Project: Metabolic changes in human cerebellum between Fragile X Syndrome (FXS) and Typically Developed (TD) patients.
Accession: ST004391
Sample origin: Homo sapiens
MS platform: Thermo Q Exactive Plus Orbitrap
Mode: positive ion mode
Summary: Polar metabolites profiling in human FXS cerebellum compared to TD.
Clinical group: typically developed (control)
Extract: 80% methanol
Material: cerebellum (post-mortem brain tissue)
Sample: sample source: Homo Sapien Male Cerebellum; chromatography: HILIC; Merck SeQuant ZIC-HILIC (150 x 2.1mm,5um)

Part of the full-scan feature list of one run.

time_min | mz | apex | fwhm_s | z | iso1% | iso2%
4.93 | 358.233 | 4.9e4 | 17 | - | - | -
4.93 | 133.097 | 4.4e4 | 14 | - | - | -
4.93 | 93.070 | 4.1e4 | 7 | - | - | -
4.93 | 186.149 | 3.8e4 | 13 | - | - | -
4.93 | 126.092 | 3.5e4 | 9 | - | - | -
4.93 | 155.118 | 3.3e4 | 7 | - | - | -
4.95 | 158.081 | 2.2e5 | 17 | - | - | -
4.95 | 96.064 | 3.7e4 | 6 | - | - | -
4.95 | 264.085 | 3.1e4 | 12 | - | - | -
4.98 | 167.107 | 3.0e4 | 6 | - | - | -
5.00 | 126.066 | 2.9e5 | 10 | - | - | -
5.00 | 208.064 | 1.9e5 | 17 | - | - | -
5.00 | 311.146 | 9.7e4 | 17 | - | - | -
5.00 | 109.076 | 5.6e4 | 30 | - | - | -
5.02 | 101.060 | 6.7e4 | 26 | - | - | -
5.02 | 116.962 | 4.9e4 | 14 | - | - | -
5.02 | 180.159 | 3.6e4 | 9 | - | - | -
5.05 | 158.986 | 3.2e5 | 93 | - | - | -
5.05 | 119.035 | 2.9e5 | 7 | - | - | -
5.05 | 250.105 | 5.9e4 | 14 | - | - | -
5.05 | 283.129 | 5.0e4 | 14 | - | - | -
5.05 | 176.092 | 3.9e4 | 19 | - | - | -
5.07 | 137.036 | 3.4e5 | 14 | - | - | -
5.07 | 137.029 | 3.2e5 | 13 | - | - | -
5.07 | 182.094 | 9.6e4 | 6 | - | - | -
5.07 | 236.150 | 9.3e4 | 17 | - | - | -
5.07 | 275.018 | 9.0e4 | 16 | - | - | -
5.07 | 99.056 | 7.2e4 | 14 | - | - | -
5.07 | 156.138 | 5.9e4 | 12 | - | - | -
5.10 | 136.995 | 2.6e5 | 16 | - | - | -
5.12 | 251.992 | 1.3e5 | 19 | - | - | -
5.12 | 296.063 | 1.1e5 | 16 | - | - | -
5.12 | 111.021 | 1.0e5 | 42 | - | - | -
5.12 | 120.102 | 7.5e4 | 16 | - | - | -
5.12 | 274.274 | 7.2e4 | 71 | - | - | -
5.12 | 97.027 | 4.0e4 | 12 | - | - | -
5.14 | 152.071 | 2.4e5 | 17 | - | - | -
5.14 | 224.114 | 1.8e5 | 13 | - | - | -
5.14 | 160.025 | 1.6e5 | 19 | - | - | -
5.14 | 196.984 | 1.5e5 | 16 | - | - | -
